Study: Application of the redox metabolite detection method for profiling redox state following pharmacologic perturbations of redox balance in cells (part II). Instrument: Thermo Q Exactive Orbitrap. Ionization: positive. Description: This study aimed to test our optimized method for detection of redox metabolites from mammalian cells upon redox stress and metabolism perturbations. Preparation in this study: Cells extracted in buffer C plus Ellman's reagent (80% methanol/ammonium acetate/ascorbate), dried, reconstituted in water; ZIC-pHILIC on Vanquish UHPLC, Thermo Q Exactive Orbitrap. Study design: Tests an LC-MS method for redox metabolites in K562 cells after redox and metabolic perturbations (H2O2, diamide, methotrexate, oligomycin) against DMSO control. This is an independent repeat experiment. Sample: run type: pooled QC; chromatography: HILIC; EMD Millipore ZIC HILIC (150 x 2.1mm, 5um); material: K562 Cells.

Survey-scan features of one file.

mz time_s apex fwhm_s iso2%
172.133 417 6.7e4 13 -
532.439 417 6.6e4 13 -
330.191 417 5.8e4 9 -
146.081 419 1.6e5 17 -
376.060 419 1.2e5 43 -
145.097 419 8.0e4 9 -
174.076 419 7.2e4 11 -
213.160 419 6.7e4 35 -
174.112 419 5.5e4 9 -
220.133 419 5.4e4 26 -
127.050 422 5.7e5 13 -
174.998 422 3.2e5 52 -
175.071 422 2.2e5 13 -
238.074 422 2.1e5 13 -
340.267 422 2.0e5 41 -
153.041 422 1.7e5 15 -
210.061 422 9.5e4 35 -
403.230 422 8.9e4 13 -
150.112 422 7.8e4 48 -
664.461 422 7.6e4 43 -
112.087 422 7.0e4 9 -
250.188 422 6.9e4 9 -
167.107 422 6.8e4 13 -
211.169 422 6.4e4 33 -
759.220 422 6.1e4 13 -
282.221 422 6.0e4 39 -
122.084 424 5.5e5 9 -
170.117 424 2.9e5 15 -
237.108 424 9.7e4 37 -
277.136 424 9.0e4 9 -
144.138 424 9.0e4 41 -
158.118 424 6.0e4 11 -
383.217 424 5.1e4 9 -
310.176 426 3.7e5 20 -
123.040 426 1.6e5 39 -
229.154 426 1.3e5 48 -
353.120 426 9.8e4 13 -
284.099 426 9.7e4 26 -
265.179 426 8.3e4 17 -
169.134 426 6.2e4 11 -
174.128 426 5.6e4 17 -
217.118 428 5.4e5 32 -
251.000 428 5.0e5 327 -
213.059 428 3.6e5 15 -
120.066 428 2.9e5 20 -
421.335 428 1.9e5 43 -
451.007 428 1.8e5 17 -
446.068 428 1.6e5 11 -
163.075 428 1.3e5 108 -
215.139 428 1.2e5 22 -
103.956 428 8.5e4 48 -
73.065 428 7.6e4 20 -
245.149 430 4.0e5 17 -
352.061 430 3.8e5 17 -
253.116 430 2.9e5 13 -
177.127 430 2.6e5 237 -
270.144 430 2.2e5 19 -
462.146 430 2.0e5 26 -
179.107 430 1.9e5 82 -
198.128 430 1.1e5 46 -
116.064 432 1.0e6 13 -
384.144 432 1.0e6 11 -
116.063 432 7.2e5 11 -
116.085 432 7.2e5 9 -
116.079 432 7.1e5 13 -
192.074 432 5.2e5 26 -
354.202 432 3.9e5 19 -
121.081 432 3.0e5 13 -
310.107 432 3.0e5 11 -
442.071 432 2.8e5 17 -
448.991 432 2.8e5 15 -
483.229 432 2.6e5 9 -
163.133 432 2.6e5 231 -
467.124 432 2.2e5 9 -
152.082 432 2.1e5 9 -
444.068 432 2.1e5 19 -
485.217 432 2.1e5 9 -
219.019 432 1.9e5 19 -
236.998 432 1.8e5 26 -
390.148 432 1.8e5 11 -
445.130 432 1.7e5 9 -
157.097 432 1.7e5 13 -
146.092 432 1.6e5 11 -
195.102 432 1.5e5 39 -
482.405 432 1.4e5 11 -
151.112 432 1.1e5 11 -
176.050 432 9.9e4 9 -
786.163 435 6.1e5 17 -
162.998 435 5.2e5 15 -
160.097 435 4.6e5 17 -
499.207 435 3.5e5 9 -
234.982 435 3.2e5 28 -
192.576 435 3.0e5 9 -
75.076 435 2.9e5 15 -
154.044 435 2.7e5 162 -
220.093 435 2.3e5 15 -
418.961 435 1.9e5 13 -
297.079 435 1.3e5 11 -
71.073 435 1.1e5 9 -
211.105 437 5.7e5 13 -
171.138 437 2.6e5 237 -
151.096 437 2.0e5 151 -
143.082 437 1.8e5 35 -
116.097 437 1.8e5 17 -
119.085 437 1.5e5 50 -
787.601 437 1.5e5 17 -
257.124 437 1.3e5 26 -
152.047 439 7.5e5 165 -
116.082 439 4.6e5 17 -
144.102 439 3.1e5 15 -
170.083 439 1.8e5 11 -
575.130 441 1.0e6 17 -
116.038 441 5.6e5 9 -
116.077 441 3.0e5 11 -
597.111 441 1.9e5 17 -
273.108 441 1.8e5 24 -
97.991 441 1.4e5 100 -
183.160 441 1.2e5 15 -
409.269 441 1.2e5 9 -
178.123 441 1.1e5 17 -
620.435 441 1.1e5 33 -
378.139 441 1.0e5 11 -
684.201 441 9.7e4 65 -
252.123 441 9.6e4 26 -
488.358 441 8.2e4 19 -
171.090 443 6.1e5 15 -
126.103 443 3.3e5 15 -
455.169 443 2.5e5 13 -
371.150 443 2.4e5 9 -
171.075 443 2.3e5 13 -
142.096 443 2.2e5 13 -
172.120 443 2.2e5 13 -
372.959 443 1.7e5 15 -
344.134 443 1.5e5 13 -
409.183 443 1.4e5 65 -
394.940 443 1.4e5 13 -
261.242 443 1.3e5 24 -
107.049 443 1.3e5 15 -
96.068 443 1.2e5 11 -
109.076 443 1.1e5 11 -
166.086 443 1.0e5 50 -
100.076 443 9.4e4 30 -
188.101 445 9.8e5 15 -
121.065 445 4.2e5 15 -
219.097 445 3.4e5 15 -
285.058 445 3.3e5 17 -
118.065 445 2.5e5 11 -
91.054 445 2.4e5 17 -
137.060 445 1.9e5 15 -
381.180 445 1.9e5 13 -
191.105 445 1.7e5 13 -
130.068 445 1.2e5 11 -
195.074 445 1.1e5 15 -
286.103 445 1.0e5 11 -
174.019 445 9.4e4 11 -
244.165 445 9.1e4 9 -
310.151 445 8.4e4 11 -
226.045 448 7.6e5 19 -
145.100 448 5.6e5 13 -
174.085 448 5.4e5 17 -
182.073 448 4.2e5 11 -
263.076 448 3.6e5 22 -
277.089 448 3.1e5 15 -
220.037 448 1.8e5 13 -
236.072 448 1.6e5 26 -
429.101 448 1.2e5 11 -
103.956 448 1.1e5 15 -
134.081 448 1.1e5 13 -
215.064 448 1.1e5 11 -
214.099 448 1.0e5 17 -
358.201 448 9.9e4 56 -
182.016 448 9.8e4 13 -
241.079 448 9.6e4 13 -
363.154 448 9.1e4 9 -
185.165 448 8.8e4 63 -
758.219 448 8.7e4 26 -
360.362 448 8.7e4 17 -
420.212 448 7.4e4 11 -
746.603 448 7.0e4 13 -
160.108 448 6.0e4 11 -
250.051 450 8.3e5 30 -
182.091 450 3.3e5 11 -
183.078 450 3.3e5 22 -
175.058 450 2.0e5 17 -
235.169 450 1.6e5 76 -
537.166 450 1.3e5 65 -
261.054 450 1.1e5 9 -
436.342 450 1.0e5 28 -
304.248 450 1.0e5 28 -
187.108 450 9.1e4 13 -
212.106 450 8.7e4 15 -
226.026 450 8.4e4 37 -
300.201 450 7.6e4 13 -
457.189 450 7.3e4 9 -
440.053 450 7.2e4 11 -
234.097 450 7.1e4 9 -
193.095 452 2.6e5 54 -
431.384 452 1.7e5 63 -
440.206 452 1.4e5 52 -
260.196 452 1.3e5 17 -
